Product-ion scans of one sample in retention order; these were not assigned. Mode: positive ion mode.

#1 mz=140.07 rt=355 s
80.946;5 84.960;1 88.953;1 98.956;1 105.034;1 111.969;10 114.089;6 116.966;21 116.973;4 123.129;1 129.027;1 129.979;1 138.034;5 140.068;100

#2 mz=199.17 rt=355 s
83.086;7 100.076;11 111.117;100

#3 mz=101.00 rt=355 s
83.050;100 89.002;32 90.001;10 98.008;10

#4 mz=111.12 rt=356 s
79.000;5 83.050;5 83.086;7 88.005;100 91.055;6 93.071;9 97.010;37

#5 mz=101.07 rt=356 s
83.050;100 83.086;4 84.090;7 89.002;26 90.001;7 101.071;22

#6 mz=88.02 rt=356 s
77.002;25 79.059;4 85.008;11 86.007;100 88.022;28

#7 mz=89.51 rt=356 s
77.999;26 87.005;100

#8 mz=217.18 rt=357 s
76.879;5 83.050;7 85.102;4 89.060;11 94.124;5 101.060;6 111.044;58 111.117;100 121.079;5 127.077;5 129.055;11 155.070;79 173.081;79 199.096;6

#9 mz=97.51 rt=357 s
77.002;8 79.055;11 86.007;100 90.948;22

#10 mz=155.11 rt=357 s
81.071;26 83.086;76 83.930;4 84.963;3 85.946;4 90.948;6 93.070;11 95.086;30 97.065;3 97.102;3 109.065;5 109.102;33 113.964;100 118.942;4 131.951;14 131.974;36 137.096;13 137.133;7 139.867;3 140.951;4 149.961;6 155.107;13

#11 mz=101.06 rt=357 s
83.050;100 83.086;4 84.089;4 89.002;23 90.001;9 98.008;4 101.060;56

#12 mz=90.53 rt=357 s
79.018;23 84.947;8 87.005;5 88.005;100

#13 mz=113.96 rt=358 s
79.055;7 90.948;100 91.002;3 91.058;5 96.081;7 108.959;3

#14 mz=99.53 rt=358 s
79.055;10 81.071;47 83.086;13 86.004;4 88.005;100 97.010;39

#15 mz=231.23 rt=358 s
81.071;4 83.086;93 85.102;4 97.102;100 111.117;36

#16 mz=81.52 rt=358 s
79.019;91 79.055;100

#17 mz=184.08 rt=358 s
101.950;5 105.034;94 106.037;100 113.964;3

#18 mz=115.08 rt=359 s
79.055;5 87.045;4 90.948;6 91.949;5 92.000;3 97.065;100 97.102;4

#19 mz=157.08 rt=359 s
79.022;10 79.055;5 81.071;8 83.050;9 83.086;30 93.070;5 95.086;11 97.065;23 97.102;29 111.081;24 111.117;12 115.957;7 115.965;28 121.102;33 126.955;12 133.951;8 139.076;6 139.112;26 144.967;9 157.084;100

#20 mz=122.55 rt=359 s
79.019;100 79.055;32 81.071;24 88.024;36 90.948;20 95.050;10 95.086;4 99.949;9 100.025;4 105.034;7 113.964;10 116.967;3

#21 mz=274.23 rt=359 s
81.071;13 83.086;5 85.102;6 95.086;15 97.102;4 109.101;6 115.087;4 123.117;3 164.091;35 181.118;100 190.787;3 191.103;6

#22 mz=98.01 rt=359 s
77.999;17 87.005;100 90.948;8 96.010;11

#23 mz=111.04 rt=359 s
79.000;6 83.050;4 87.005;8 88.005;100 91.055;4 93.071;10 97.010;32

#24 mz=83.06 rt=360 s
80.035;29 83.061;100

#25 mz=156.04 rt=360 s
81.962;4 83.086;5 113.964;15 156.042;100

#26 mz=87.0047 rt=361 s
78.000;25 85.008;11 87.005;100

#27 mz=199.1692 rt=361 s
81.071;19 83.086;26 93.070;9 95.086;25 97.102;16 100.076;65 105.034;9 107.086;6 109.102;6 111.117;100 112.008;4 117.104;4 121.029;31 121.102;7 129.860;3 163.148;7

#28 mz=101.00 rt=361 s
83.050;100 83.086;4 89.003;37 90.002;3 98.008;18

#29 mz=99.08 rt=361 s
77.999;15 79.055;17 81.071;98 87.005;75 88.005;100 90.948;11 96.010;5 97.010;42 99.081;27

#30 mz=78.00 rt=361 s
75.497;100 75.890;37

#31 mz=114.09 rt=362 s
79.055;5 90.948;94 91.001;4 91.058;5 96.081;3 108.959;6 114.092;100

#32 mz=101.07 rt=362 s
83.050;100 84.089;3 89.002;28 90.001;13 98.008;10 101.072;17

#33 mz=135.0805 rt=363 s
79.055;27 89.060;6 91.055;7 93.070;28 95.050;19 105.045;5 105.070;9 107.050;32 107.086;100 108.895;3 135.081;55

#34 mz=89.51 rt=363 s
75.497;6 77.999;29 87.005;100 87.506;3

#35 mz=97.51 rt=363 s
77.002;27 79.055;4 86.007;100 88.953;4 90.948;17

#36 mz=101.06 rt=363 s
83.050;100 84.089;5 89.003;27 90.001;10 98.008;9 101.060;44

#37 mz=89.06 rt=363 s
77.999;28 86.007;4 87.005;100

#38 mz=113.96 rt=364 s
79.055;8 90.948;100 91.001;4 91.058;6 108.958;6

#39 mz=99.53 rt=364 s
79.055;9 81.070;31 83.086;8 86.004;6 88.005;100 97.010;32

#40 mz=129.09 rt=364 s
83.021;4 83.050;7 83.086;100 88.969;4 91.055;4 93.070;6 97.065;4 101.060;9 106.022;4 111.081;83 111.117;4 118.968;10 129.091;33

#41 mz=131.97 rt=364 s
86.097;38 88.005;55 89.003;22 90.904;100 90.948;13 97.010;29 100.015;5 105.034;4 108.914;5 113.964;20 115.964;6 121.967;50

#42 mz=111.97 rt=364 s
79.997;4 88.005;7 88.953;10 89.003;100 98.008;28 111.969;7

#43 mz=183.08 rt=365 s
105.034;100 113.964;14 141.959;5 183.081;30

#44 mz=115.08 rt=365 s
79.055;8 82.995;3 86.066;3 87.045;3 90.948;5 91.949;7 92.000;5 97.065;100

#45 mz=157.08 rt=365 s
79.022;25 79.055;7 81.070;7 83.050;6 83.086;22 93.070;13 95.086;10 97.065;11 97.102;22 99.081;7 111.081;13 111.117;6 115.957;7 115.964;28 121.101;14 126.956;23 133.950;9 139.102;6 139.112;35 146.163;5 157.084;100

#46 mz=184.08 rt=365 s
101.951;7 105.034;76 106.037;100 113.964;8

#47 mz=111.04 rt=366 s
79.000;7 83.050;4 87.005;9 88.005;100 91.055;4 93.071;7 97.010;40

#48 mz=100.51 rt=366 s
82.074;4 83.050;45 83.086;45 86.004;11 89.002;100 98.008;34

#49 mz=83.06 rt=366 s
80.035;10 83.061;100

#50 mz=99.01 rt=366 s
77.999;28 79.055;10 81.071;48 87.005;100 88.005;51 90.948;12 96.010;7 97.010;14

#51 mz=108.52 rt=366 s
77.002;19 79.055;13 80.058;11 81.034;13 81.071;54 85.007;29 86.007;100

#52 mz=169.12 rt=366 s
81.071;11 93.070;13 95.086;11 107.086;100 109.102;15 123.117;27 133.101;9 151.112;35 169.122;9

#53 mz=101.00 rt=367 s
83.050;100 89.003;48 90.002;4 98.008;14

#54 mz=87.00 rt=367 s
77.999;100 83.888;63 85.008;97

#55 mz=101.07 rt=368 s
83.050;100 84.090;5 89.003;23 90.001;15 98.008;12 99.007;4 101.071;22

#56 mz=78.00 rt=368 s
75.043;48 75.497;100

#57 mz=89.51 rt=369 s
75.497;6 77.999;28 87.005;100

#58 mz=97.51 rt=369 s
77.002;23 79.055;18 81.890;5 86.007;100 88.953;7 90.948;5 95.012;6

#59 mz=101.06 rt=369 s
83.050;100 83.086;4 84.090;4 89.003;31 90.001;3 98.008;4 99.006;3 101.060;48

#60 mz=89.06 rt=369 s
77.999;27 86.007;4 87.005;100

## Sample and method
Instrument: Q Exactive
Run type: standard
Material: mixture of 137 standard compounds
Method: Q Exactive
Dose: 1 nM
Data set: 137 Standarts QE No Background
